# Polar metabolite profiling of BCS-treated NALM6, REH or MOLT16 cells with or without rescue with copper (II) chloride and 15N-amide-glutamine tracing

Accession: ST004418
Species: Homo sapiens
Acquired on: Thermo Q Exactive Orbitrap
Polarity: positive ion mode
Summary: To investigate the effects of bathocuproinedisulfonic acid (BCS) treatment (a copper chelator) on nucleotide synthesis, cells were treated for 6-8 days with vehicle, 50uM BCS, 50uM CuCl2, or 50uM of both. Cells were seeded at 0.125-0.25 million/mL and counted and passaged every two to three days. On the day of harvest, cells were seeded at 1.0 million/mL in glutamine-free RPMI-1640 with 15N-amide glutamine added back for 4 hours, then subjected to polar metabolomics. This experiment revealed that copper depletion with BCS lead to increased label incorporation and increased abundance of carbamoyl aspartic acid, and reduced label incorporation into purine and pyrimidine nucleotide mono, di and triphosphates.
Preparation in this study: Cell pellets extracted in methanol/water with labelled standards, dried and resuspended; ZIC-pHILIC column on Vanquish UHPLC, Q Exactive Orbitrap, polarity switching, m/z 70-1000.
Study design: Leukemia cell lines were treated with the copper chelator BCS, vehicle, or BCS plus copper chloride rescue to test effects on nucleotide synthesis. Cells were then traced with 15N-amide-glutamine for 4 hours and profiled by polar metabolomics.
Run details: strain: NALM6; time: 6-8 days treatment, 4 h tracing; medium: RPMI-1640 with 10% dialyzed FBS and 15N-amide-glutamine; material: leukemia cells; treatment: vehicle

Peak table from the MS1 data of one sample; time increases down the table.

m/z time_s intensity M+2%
577.517 100 5.4e5 -
860.533 100 8.1e4 -
887.559 102 7.0e5 -
339.287 102 6.4e5 -
629.546 102 3.5e5 -
876.554 102 3.4e5 -
90.066 102 3.3e5 -
603.534 102 3.3e5 -
878.565 102 2.8e5 -
605.550 102 2.6e5 -
885.543 102 2.6e5 -
85.394 102 2.2e5 -
100.509 102 1.7e5 -
863.558 102 1.6e5 -
864.567 102 1.6e5 -
810.524 102 1.6e5 -
660.554 102 1.6e5 -
865.572 102 1.6e5 -
84.395 102 1.5e5 -
599.503 102 1.3e5 -
775.541 102 1.2e5 -
87.839 102 1.2e5 -
100.621 102 7.6e4 -
663.452 103 5.4e5 -
885.362 103 5.1e5 -
776.550 103 4.8e5 -
538.520 103 4.5e5 -
680.474 103 4.4e5 -
918.369 103 3.7e5 -
449.336 103 3.2e5 -
90.177 103 3.1e5 -
625.515 103 3.0e5 -
610.536 103 2.9e5 -
786.521 103 2.5e5 -
369.350 103 2.5e5 -
351.242 103 2.4e5 -
901.341 103 2.2e5 -
646.254 103 1.8e5 -
636.553 103 1.8e5 -
738.504 103 1.7e5 -
732.337 103 1.7e5 -
828.550 103 1.7e5 -
613.555 103 1.7e5 -
662.569 103 1.7e5 -
81.617 103 1.7e5 -
575.502 103 1.6e5 -
869.367 103 1.6e5 -
532.495 103 1.5e5 -
639.572 103 1.4e5 -
943.413 103 1.4e5 -
727.541 103 1.3e5 -
85.505 103 1.2e5 -
536.505 103 1.2e5 -
820.617 105 6.4e5 -
90.066 105 6.4e5 -
859.597 105 5.9e5 -
880.583 105 5.9e5 -
797.583 105 4.6e5 -
676.297 105 3.7e5 -
87.623 105 3.4e5 -
795.567 105 3.3e5 -
654.330 105 2.9e5 -
658.290 105 2.8e5 -
672.270 105 2.7e5 -
791.619 105 2.7e5 -
691.308 105 2.6e5 -
820.580 105 2.4e5 -
861.612 105 2.3e5 -
547.521 105 2.2e5 -
87.286 105 2.0e5 -
89.618 105 1.8e5 -
852.550 105 1.8e5 -
584.524 105 1.7e5 -
864.638 105 1.7e5 -
88.288 105 1.7e5 -
92.508 105 1.7e5 -
257.184 105 1.7e5 -
688.261 105 1.6e5 -
702.536 105 1.6e5 -
634.538 105 1.6e5 -
834.527 105 9.3e4 -
792.549 106 6.9e5 -
774.630 106 5.4e5 -
778.567 106 3.3e5 -
690.537 106 2.7e5 -
743.538 106 2.2e5 -
79.840 106 1.8e5 -
313.273 106 1.5e5 -
92.733 106 1.5e5 -
644.558 106 1.5e5 -
738.540 106 1.5e5 -
692.292 106 1.4e5 -
717.522 106 1.4e5 -
88.513 106 1.1e5 -
818.601 108 5.2e5 -
742.572 108 5.0e5 -
822.632 108 5.0e5 -
751.538 108 4.9e5 -
84.507 108 4.7e5 -
190.050 108 4.5e5 -
